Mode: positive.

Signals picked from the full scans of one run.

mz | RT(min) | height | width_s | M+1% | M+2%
673.162 | 0.95 | 6.0e1 | 2 | - | -
146.089 | 0.95 | 5.5e1 | 2 | - | -
245.112 | 0.95 | 3.9e1 | 3 | - | -
514.120 | 0.96 | 6.8e1 | 3 | - | -
396.027 | 0.96 | 5.7e1 | 4 | - | -
261.035 | 0.96 | 5.6e1 | 4 | - | -
836.130 | 0.96 | 4.0e1 | 4 | - | -
777.102 | 0.96 | 2.9e1 | 4 | - | -
1201.227 | 0.96 | 5.8e1 | 2 | - | -
799.122 | 0.96 | 5.6e1 | 3 | - | -
1139.243 | 0.96 | 4.2e1 | 3 | - | -
134.045 | 0.96 | 4.0e1 | 2 | - | -
553.055 | 0.97 | 6.4e1 | 3 | 25 | -
455.002 | 0.98 | 4.6e1 | 5 | - | -
518.999 | 0.98 | 3.9e1 | 5 | - | -
537.066 | 0.98 | 2.2e1 | 4 | - | -
462.191 | 0.98 | 1.6e1 | 4 | - | -
591.011 | 0.99 | 3.2e1 | 3 | - | -
174.891 | 0.99 | 3.0e1 | 8 | - | -
291.016 | 0.99 | 1.6e1 | 5 | - | -
433.011 | 0.99 | 1.5e1 | 5 | - | -
219.030 | 1.00 | 2.3e1 | 3 | - | -
652.916 | 1.00 | 2.3e1 | 5 | - | -
157.008 | 1.01 | 2.0e1 | 4 | - | -
561.930 | 1.01 | 1.4e1 | 5 | - | -
277.024 | 1.01 | 3.6e1 | 7 | - | -
996.062 | 1.01 | 9.5e0 | 3 | - | -
494.005 | 1.02 | 1.5e1 | 6 | - | -
533.063 | 1.02 | 1.3e1 | 5 | - | -
141.960 | 1.05 | 1.5e1 | 5 | - | -
127.038 | 1.06 | 2.4e1 | 4 | - | -
222.935 | 1.06 | 2.1e1 | 5 | - | -
219.023 | 1.06 | 1.8e1 | 4 | - | -
102.053 | 1.06 | 1.6e1 | 6 | - | -
149.059 | 1.07 | 1.1e1 | 7 | - | -
116.067 | 1.07 | 1.5e1 | 3 | - | -
314.976 | 1.08 | 1.9e1 | 4 | - | -
362.994 | 1.10 | 1.7e1 | 3 | - | -
113.964 | 1.11 | 2.2e1 | 5 | - | -
177.953 | 1.11 | 1.1e1 | 5 | - | -
157.010 | 1.12 | 1.8e1 | 5 | - | -
543.120 | 1.13 | 3.9e1 | 5 | - | -
277.029 | 1.13 | 2.5e1 | 6 | - | -
143.030 | 1.15 | 1.1e1 | 5 | - | -
362.996 | 1.18 | 3.6e1 | 4 | - | -
127.038 | 1.18 | 1.7e1 | 4 | - | -
325.041 | 1.18 | 3.8e1 | 4 | - | -
244.988 | 1.18 | 2.0e1 | 5 | - | -
169.011 | 1.21 | 5.7e1 | 6 | - | -
276.116 | 1.21 | 3.7e1 | 5 | - | -
428.020 | 1.21 | 1.0e1 | 6 | - | -
148.061 | 1.22 | 3.1e1 | 7 | - | -
113.022 | 1.22 | 2.2e1 | 7 | - | -
141.953 | 1.22 | 2.0e1 | 3 | - | -
114.969 | 1.23 | 1.1e1 | 7 | - | -
277.100 | 1.24 | 2.5e1 | 6 | - | -
158.963 | 1.24 | 1.9e1 | 3 | - | -
147.076 | 1.24 | 1.3e1 | 7 | - | -
245.115 | 1.24 | 1.3e1 | 5 | - | -
127.035 | 1.25 | 1.5e1 | 3 | - | -
396.044 | 1.26 | 1.8e1 | 4 | - | -
365.107 | 1.29 | 2.7e1 | 4 | - | -
158.957 | 1.29 | 2.2e1 | 3 | - | -
101.021 | 1.30 | 1.5e1 | 5 | - | -
136.060 | 1.31 | 5.1e1 | 3 | - | -
152.056 | 1.33 | 2.7e1 | 9 | - | -
124.036 | 1.34 | 2.5e1 | 4 | - | -
128.951 | 1.34 | 2.0e1 | 3 | - | -
133.056 | 1.34 | 1.2e1 | 4 | - | -
158.962 | 1.37 | 2.9e1 | 5 | - | -
130.965 | 1.37 | 1.8e1 | 5 | - | -
275.990 | 1.37 | 1.1e1 | 3 | - | -
145.013 | 1.37 | 1.0e1 | 5 | - | -
283.952 | 1.38 | 1.0e1 | 4 | - | -
381.076 | 1.40 | 6.6e1 | 7 | - | -
269.965 | 1.41 | 2.7e1 | 4 | - | -
246.978 | 1.41 | 2.7e1 | 3 | - | -
420.953 | 1.42 | 2.2e1 | 4 | - | -
104.052 | 1.43 | 3.6e1 | 4 | - | -
123.056 | 1.43 | 2.1e1 | 3 | - | -
131.030 | 1.43 | 1.2e1 | 8 | - | -
263.954 | 1.44 | 1.8e1 | 2 | - | -
111.006 | 1.45 | 1.9e1 | 4 | - | -
113.960 | 1.45 | 1.8e1 | 8 | - | -
130.047 | 1.45 | 1.7e1 | 5 | - | -
128.949 | 1.46 | 1.4e1 | 5 | - | -
123.004 | 1.46 | 1.1e1 | 3 | - | -
464.975 | 1.47 | 1.0e1 | 5 | - | -
462.978 | 1.49 | 4.3e1 | 6 | - | -
130.045 | 1.49 | 1.7e1 | 4 | - | -
118.083 | 1.49 | 1.2e1 | 9 | - | -
227.015 | 1.50 | 6.3e1 | 6 | - | -
123.007 | 1.50 | 2.6e1 | 4 | - | -
222.057 | 1.51 | 6.4e1 | 7 | - | -
113.021 | 1.51 | 6.2e1 | 7 | - | -
450.972 | 1.51 | 5.2e1 | 5 | - | -
230.991 | 1.51 | 4.5e1 | 3 | - | -
141.018 | 1.51 | 4.4e1 | 8 | - | -
461.971 | 1.51 | 2.8e1 | 6 | - | -
148.057 | 1.51 | 2.1e1 | 12 | - | -
113.963 | 1.51 | 1.3e1 | 5 | - | -
125.022 | 1.51 | 5.7e1 | 6 | - | -
141.014 | 1.51 | 5.1e1 | 4 | - | -
405.980 | 1.52 | 4.6e1 | 8 | - | -
442.967 | 1.52 | 3.0e1 | 4 | - | -
440.972 | 1.53 | 6.7e1 | 6 | - | -
143.032 | 1.53 | 4.6e1 | 8 | - | -
365.981 | 1.53 | 2.5e1 | 6 | - | -
247.128 | 1.53 | 2.0e1 | 5 | - | -
187.021 | 1.53 | 1.5e1 | 4 | - | -
409.017 | 1.54 | 4.2e1 | 6 | - | -
391.980 | 1.54 | 2.6e1 | 6 | - | -
175.023 | 1.55 | 4.3e1 | 6 | - | -
111.006 | 1.56 | 6.7e1 | 7 | - | -
157.011 | 1.56 | 6.5e1 | 8 | - | -
215.012 | 1.56 | 6.0e1 | 5 | - | -
147.026 | 1.56 | 4.2e1 | 6 | - | -
189.119 | 1.56 | 1.7e1 | 4 | - | -
436.988 | 1.56 | 1.5e1 | 3 | - | -
451.968 | 1.56 | 1.3e1 | 3 | - | -
201.954 | 1.57 | 2.5e1 | 7 | - | -
230.985 | 1.58 | 5.6e1 | 4 | - | -
307.076 | 1.59 | 3.8e1 | 6 | - | -
291.958 | 1.60 | 2.0e1 | 3 | - | -
229.151 | 1.62 | 3.3e1 | 7 | - | -
228.968 | 1.67 | 4.2e1 | 5 | - | -
141.956 | 1.67 | 4.0e1 | 6 | - | -
141.960 | 1.68 | 5.0e1 | 4 | - | -
130.965 | 1.70 | 2.4e1 | 7 | - | -
544.116 | 1.70 | 1.8e1 | 4 | - | -
568.117 | 1.70 | 1.5e1 | 4 | - | -
169.009 | 1.71 | 1.1e1 | 4 | - | -
113.962 | 1.72 | 2.2e1 | 6 | - | -
229.956 | 1.73 | 1.3e1 | 5 | - | -
143.957 | 1.73 | 1.8e1 | 4 | - | -
141.957 | 1.75 | 5.1e1 | 9 | - | -
484.104 | 1.76 | 1.5e1 | 5 | - | -
117.933 | 1.76 | 1.2e1 | 6 | - | -
147.040 | 1.77 | 3.2e1 | 4 | - | -
170.078 | 1.77 | 2.8e1 | 7 | - | -
302.005 | 1.77 | 9.9e0 | 3 | - | -
111.004 | 1.78 | 1.2e1 | 6 | - | -
124.046 | 1.78 | 5.9e1 | 5 | - | -
121.064 | 1.78 | 4.8e1 | 5 | - | -
182.079 | 1.78 | 3.7e1 | 5 | - | -
313.575 | 1.79 | 1.9e1 | 4 | - | -
348.537 | 1.79 | 1.6e1 | 4 | - | -
385.085 | 1.80 | 5.7e1 | 3 | - | -
538.116 | 1.80 | 4.7e1 | 3 | - | -
515.127 | 1.80 | 3.5e1 | 4 | - | -
290.566 | 1.80 | 2.3e1 | 4 | - | -
333.140 | 1.81 | 2.5e1 | 4 | - | -
145.929 | 1.82 | 1.3e1 | 6 | - | -
114.048 | 1.82 | 1.1e1 | 5 | - | -
130.966 | 1.83 | 3.0e1 | 14 | - | -
205.035 | 1.84 | 5.7e1 | 4 | - | -
229.153 | 1.84 | 5.6e1 | 10 | - | -
275.564 | 1.88 | 3.4e1 | 5 | - | -
409.081 | 1.88 | 3.0e1 | 6 | - | -
113.964 | 1.88 | 2.7e1 | 8 | - | -
616.149 | 1.88 | 2.2e1 | 3 | - | -
299.057 | 1.88 | 2.0e1 | 2 | - | -
334.029 | 1.88 | 1.3e1 | 4 | - | -
241.152 | 1.89 | 5.5e1 | 7 | - | -
119.047 | 1.89 | 4.9e1 | 4 | - | -
298.568 | 1.89 | 3.5e1 | 4 | - | -
219.134 | 1.89 | 3.1e1 | 5 | - | -
213.978 | 1.89 | 2.9e1 | 5 | - | -
152.054 | 1.89 | 2.6e1 | 4 | - | -
189.954 | 1.89 | 4.4e1 | 4 | - | -
217.951 | 1.90 | 2.6e1 | 3 | - | -
159.025 | 1.91 | 1.0e1 | 4 | - | -
170.041 | 1.93 | 5.6e1 | 2 | - | -
145.010 | 1.94 | 1.9e1 | 5 | - | -
114.969 | 1.94 | 1.0e1 | 7 | - | -
169.012 | 1.95 | 3.8e1 | 5 | - | -
219.130 | 2.00 | 2.5e1 | 2 | - | -
141.958 | 2.00 | 4.2e1 | 17 | - | -
116.066 | 2.03 | 1.9e1 | 5 | - | -
780.292 | 2.03 | 1.7e1 | 3 | - | -
370.168 | 2.05 | 2.3e1 | 2 | - | -
193.127 | 2.05 | 1.0e1 | 3 | - | -
186.959 | 2.06 | 1.5e1 | 6 | - | -
114.971 | 2.07 | 1.3e1 | 4 | - | -
613.160 | 2.07 | 1.0e1 | 5 | - | -
186.077 | 2.08 | 2.2e1 | 4 | - | -
229.153 | 2.09 | 3.7e1 | 6 | - | -
322.080 | 2.11 | 1.0e1 | 5 | - | -
141.955 | 2.11 | 4.1e1 | 6 | 15 | -
130.969 | 2.11 | 2.8e1 | 4 | - | -
184.060 | 2.11 | 2.5e1 | 3 | - | -
422.098 | 2.15 | 2.4e1 | 4 | - | -
114.968 | 2.16 | 1.7e1 | 8 | - | -
158.961 | 2.17 | 6.0e1 | 18 | - | -
129.098 | 2.17 | 1.0e1 | 2 | - | -
145.048 | 2.17 | 1.0e1 | 3 | - | -
364.037 | 2.17 | 9.1e0 | 4 | - | -
123.043 | 2.17 | 1.4e1 | 4 | - | -
221.090 | 2.19 | 1.8e1 | 2 | - | -
111.015 | 2.20 | 1.7e1 | 6 | - | -
481.101 | 2.21 | 4.7e1 | 4 | - | -
117.935 | 2.21 | 1.4e1 | 7 | - | -
186.960 | 2.22 | 2.2e1 | 5 | - | -
115.962 | 2.22 | 1.0e1 | 3 | - | -
150.054 | 2.23 | 5.5e1 | 3 | - | -
153.041 | 2.23 | 1.2e1 | 2 | - | -
130.967 | 2.24 | 3.8e1 | 4 | - | -
132.104 | 2.25 | 1.7e1 | 3 | - | -
412.045 | 2.25 | 1.1e1 | 4 | - | -
177.097 | 2.27 | 1.2e1 | 3 | - | -
160.073 | 2.28 | 5.7e1 | 3 | - | -
203.140 | 2.28 | 5.3e1 | 3 | - | -
145.926 | 2.28 | 1.6e1 | 2 | - | -
151.091 | 2.28 | 1.4e1 | 2 | - | -
347.192 | 2.30 | 1.0e1 | 5 | - | -
388.220 | 2.33 | 3.1e1 | 2 | - | -
283.129 | 2.34 | 4.6e1 | 3 | - | -
112.957 | 2.36 | 1.0e1 | 10 | - | -
111.018 | 2.38 | 1.8e1 | 4 | - | -
314.173 | 2.38 | 1.4e1 | 4 | - | -
141.956 | 2.42 | 3.2e1 | 4 | - | -
179.044 | 2.42 | 2.1e1 | 4 | - | -
128.952 | 2.44 | 3.7e1 | 7 | - | -
121.086 | 2.44 | 1.8e1 | 3 | - | -
169.050 | 2.45 | 3.5e1 | 3 | - | -
288.186 | 2.49 | 1.4e1 | 4 | - | -
171.025 | 2.51 | 4.2e1 | 2 | - | -
161.962 | 2.51 | 1.5e1 | 4 | - | -
116.072 | 2.51 | 1.5e1 | 4 | - | -
191.973 | 2.53 | 1.9e1 | 4 | - | -
186.956 | 2.55 | 1.5e1 | 3 | - | -
149.058 | 2.55 | 6.5e1 | 4 | - | -
103.052 | 2.55 | 4.4e1 | 4 | - | -
434.158 | 2.55 | 2.6e1 | 3 | - | -
745.369 | 2.56 | 1.8e1 | 7 | - | -
114.965 | 2.57 | 1.2e1 | 4 | - | -
137.056 | 2.59 | 6.7e1 | 2 | - | -
311.116 | 2.61 | 3.3e1 | 3 | - | -
206.036 | 2.61 | 1.5e1 | 3 | - | -
145.935 | 2.65 | 1.5e1 | 7 | - | -
405.146 | 2.65 | 1.1e1 | 3 | - | -
155.032 | 2.66 | 2.5e1 | 3 | - | -
169.048 | 2.66 | 1.5e1 | 4 | - | -
157.139 | 2.66 | 1.1e1 | 4 | - | -
382.174 | 2.67 | 1.4e1 | 3 | - | -
282.151 | 2.67 | 1.2e1 | 2 | - | -
141.957 | 2.68 | 3.3e1 | 9 | - | -
186.954 | 2.68 | 3.0e1 | 11 | - | -
130.969 | 2.69 | 3.8e1 | 5 | - | -
158.002 | 2.69 | 1.3e1 | 7 | - | -
145.927 | 2.70 | 2.0e1 | 6 | - | -
221.120 | 2.71 | 5.3e1 | 3 | - | -
242.101 | 2.71 | 5.0e1 | 3 | - | -
158.078 | 2.72 | 1.3e1 | 4 | - | -
404.149 | 2.73 | 6.4e1 | 4 | - | -
141.961 | 2.73 | 4.0e1 | 6 | - | -
112.958 | 2.75 | 1.0e1 | 3 | - | -
114.968 | 2.77 | 1.8e1 | 9 | - | -
243.139 | 2.78 | 1.5e1 | 5 | - | -
159.027 | 2.78 | 1.4e1 | 3 | - | -
157.133 | 2.79 | 9.3e0 | 3 | - | -
111.017 | 2.82 | 2.2e1 | 11 | - | -
233.146 | 2.86 | 6.2e1 | 3 | - | -
186.953 | 2.86 | 2.4e1 | 5 | - | -
132.101 | 2.86 | 1.8e1 | 3 | - | -
128.950 | 2.90 | 4.3e1 | 16 | - | -
141.957 | 2.90 | 3.9e1 | 11 | - | -
158.006 | 2.90 | 1.4e1 | 5 | - | -
116.067 | 2.93 | 1.0e1 | 7 | - | -
243.130 | 2.93 | 3.9e1 | 3 | - | -
320.133 | 2.94 | 1.9e1 | 3 | - | -
186.955 | 2.95 | 2.4e1 | 6 | - | -
111.982 | 2.95 | 1.1e1 | 7 | - | -
229.154 | 2.99 | 1.9e1 | 3 | - | -
130.965 | 3.04 | 4.8e1 | 32 | - | -
136.057 | 3.06 | 2.3e1 | 4 | - | -
141.956 | 3.07 | 3.9e1 | 12 | - | -
159.960 | 3.09 | 1.2e1 | 6 | - | -
112.957 | 3.11 | 1.2e1 | 4 | - | -
117.932 | 3.12 | 1.0e1 | 12 | - | -
229.151 | 3.13 | 4.9e1 | 5 | - | -
157.084 | 3.14 | 6.3e1 | 5 | - | -
141.958 | 3.15 | 3.2e1 | 3 | - | -
111.018 | 3.15 | 2.7e1 | 17 | - | -
139.026 | 3.15 | 1.0e1 | 3 | - | -
130.965 | 3.16 | 4.7e1 | 39 | - | -
459.216 | 3.16 | 1.4e1 | 2 | - | -
114.970 | 3.16 | 1.3e1 | 9 | - | -
186.953 | 3.17 | 3.7e1 | 5 | - | -
209.086 | 3.20 | 2.6e1 | 4 | - | -
146.060 | 3.21 | 5.4e1 | 3 | - | -
593.191 | 3.22 | 6.3e1 | 2 | - | -
484.041 | 3.22 | 1.3e1 | 3 | - | -
406.129 | 3.23 | 4.3e1 | 3 | - | -
141.954 | 3.23 | 2.6e1 | 6 | - | -
743.190 | 3.24 | 1.5e1 | 4 | - | -
115.967 | 3.26 | 1.3e1 | 7 | - | -
141.959 | 3.28 | 3.4e1 | 5 | - | -
186.955 | 3.29 | 3.3e1 | 9 | - | -
157.998 | 3.29 | 1.4e1 | 5 | - | -
128.951 | 3.30 | 4.5e1 | 22 | - | -
110.017 | 3.30 | 9.1e0 | 7 | - | -
112.017 | 3.32 | 1.0e1 | 5 | - | -
265.155 | 3.35 | 4.4e1 | 4 | - | -
227.166 | 3.35 | 1.1e1 | 6 | - | -
158.005 | 3.36 | 1.4e1 | 6 | - | -
263.141 | 3.37 | 2.0e1 | 3 | - | -
115.965 | 3.37 | 1.3e1 | 4 | - | -
405.225 | 3.37 | 1.4e1 | 4 | - | -
581.148 | 3.39 | 2.3e1 | 3 | - | -
102.016 | 3.40 | 9.1e0 | 4 | - | -
114.967 | 3.41 | 1.7e1 | 10 | - | -
110.017 | 3.41 | 1.0e1 | 4 | - | -
141.961 | 3.42 | 3.2e1 | 8 | - | -
100.508 | 3.42 | 9.1e0 | 3 | - | -
111.982 | 3.43 | 1.2e1 | 7 | - | -
147.041 | 3.43 | 3.5e1 | 4 | - | -
161.055 | 3.43 | 1.0e1 | 3 | - | -
111.018 | 3.45 | 2.4e1 | 14 | - | -
113.963 | 3.46 | 5.6e1 | 62 | - | -
128.951 | 3.47 | 5.1e1 | 26 | - | -
727.163 | 3.47 | 1.3e1 | 4 | - | -
141.955 | 3.48 | 2.7e1 | 3 | - | -
197.077 | 3.48 | 1.9e1 | 3 | - | -
159.960 | 3.48 | 1.3e1 | 6 | - | -
115.962 | 3.49 | 9.5e0 | 6 | - | -
156.963 | 3.49 | 9.1e0 | 4 | - | -
128.949 | 3.50 | 4.7e1 | 10 | - | -
112.961 | 3.52 | 1.1e1 | 4 | - | -
100.509 | 3.54 | 1.1e1 | 3 | - | -
702.204 | 3.55 | 2.7e1 | 3 | - | -
117.090 | 3.55 | 2.0e1 | 3 | - | -
334.034 | 3.56 | 3.9e1 | 4 | - | -
141.960 | 3.56 | 3.4e1 | 7 | - | -
363.107 | 3.56 | 2.4e1 | 4 | - | -
381.102 | 3.56 | 1.4e1 | 4 | - | -
127.078 | 3.57 | 1.8e1 | 3 | - | -
111.986 | 3.57 | 1.1e1 | 4 | - | -
295.127 | 3.59 | 4.8e1 | 2 | - | -
169.975 | 3.59 | 1.1e1 | 7 | - | -
634.066 | 3.60 | 2.8e1 | 3 | - | -
597.120 | 3.60 | 1.4e1 | 4 | - | -
612.104 | 3.61 | 1.0e1 | 4 | - | -
579.127 | 3.62 | 4.7e1 | 3 | - | -
604.126 | 3.62 | 1.3e1 | 4 | - | -
130.155 | 3.63 | 1.4e1 | 3 | - | -
130.160 | 3.64 | 2.3e1 | 3 | - | -
845.196 | 3.65 | 1.3e1 | 4 | - | -
158.002 | 3.65 | 1.3e1 | 6 | - | -
757.184 | 3.66 | 1.3e1 | 3 | - | -
114.971 | 3.66 | 9.9e0 | 3 | - | -
467.115 | 3.67 | 3.6e1 | 3 | - | -
243.046 | 3.71 | 4.8e1 | 4 | - | -
141.961 | 3.71 | 2.9e1 | 5 | - | -
401.156 | 3.72 | 5.8e1 | 3 | - | -
113.963 | 3.73 | 5.4e1 | 33 | - | -
437.199 | 3.73 | 3.7e1 | 2 | - | -
406.161 | 3.74 | 5.2e1 | 4 | - | -
130.964 | 3.75 | 4.7e1 | 7 | - | -
186.953 | 3.76 | 3.0e1 | 7 | - | -
111.016 | 3.77 | 2.1e1 | 15 | - | -
112.016 | 3.78 | 1.3e1 | 9 | - | -
634.058 | 3.79 | 6.3e1 | 3 | - | -
635.063 | 3.79 | 4.9e1 | 3 | - | -
608.101 | 3.80 | 5.4e1 | 5 | - | -
1741.424 | 3.81 | 6.5e1 | 3 | - | -
583.368 | 3.81 | 6.4e1 | 4 | - | -
423.171 | 3.81 | 2.1e1 | 3 | - | -
600.111 | 3.81 | 1.9e1 | 3 | - | -
1796.359 | 3.81 | 2.2e1 | 3 | - | -
407.153 | 3.81 | 2.0e1 | 3 | - | -
177.051 | 3.81 | 1.9e1 | 4 | - | -
207.062 | 3.83 | 2.9e1 | 6 | - | -
115.965 | 3.83 | 1.4e1 | 7 | - | -
141.958 | 3.85 | 3.3e1 | 11 | - | -
100.506 | 3.86 | 1.2e1 | 3 | - | -
339.045 | 3.86 | 1.0e1 | 4 | - | -
603.117 | 3.86 | 6.5e1 | 4 | 34 | -
111.985 | 3.86 | 1.4e1 | 5 | - | -
634.049 | 3.87 | 5.9e1 | 6 | - | -
618.062 | 3.88 | 2.7e1 | 3 | - | -
207.135 | 3.88 | 2.0e1 | 4 | - | -
601.103 | 3.88 | 1.7e1 | 4 | - | -
587.125 | 3.89 | 6.3e1 | 3 | - | -
592.113 | 3.89 | 3.3e1 | 2 | - | -
725.081 | 3.89 | 1.2e1 | 4 | - | -
463.176 | 3.92 | 3.4e1 | 2 | - | -
209.153 | 3.92 | 5.3e1 | 3 | - | -
130.964 | 3.92 | 4.2e1 | 6 | - | -
524.153 | 3.92 | 3.7e1 | 2 | - | -
666.084 | 3.92 | 3.2e1 | 3 | - | -
757.171 | 3.92 | 1.9e1 | 4 | - | -
667.072 | 3.93 | 3.1e1 | 2 | - | -
1222.319 | 3.93 | 2.6e1 | 2 | - | -
177.054 | 3.97 | 1.4e1 | 4 | - | -
112.010 | 3.97 | 1.3e1 | 4 | - | -
337.058 | 3.99 | 5.0e1 | 4 | - | -
186.959 | 3.99 | 2.9e1 | 3 | - | -
582.162 | 4.01 | 3.3e1 | 3 | - | -
110.017 | 4.01 | 1.2e1 | 4 | - | -
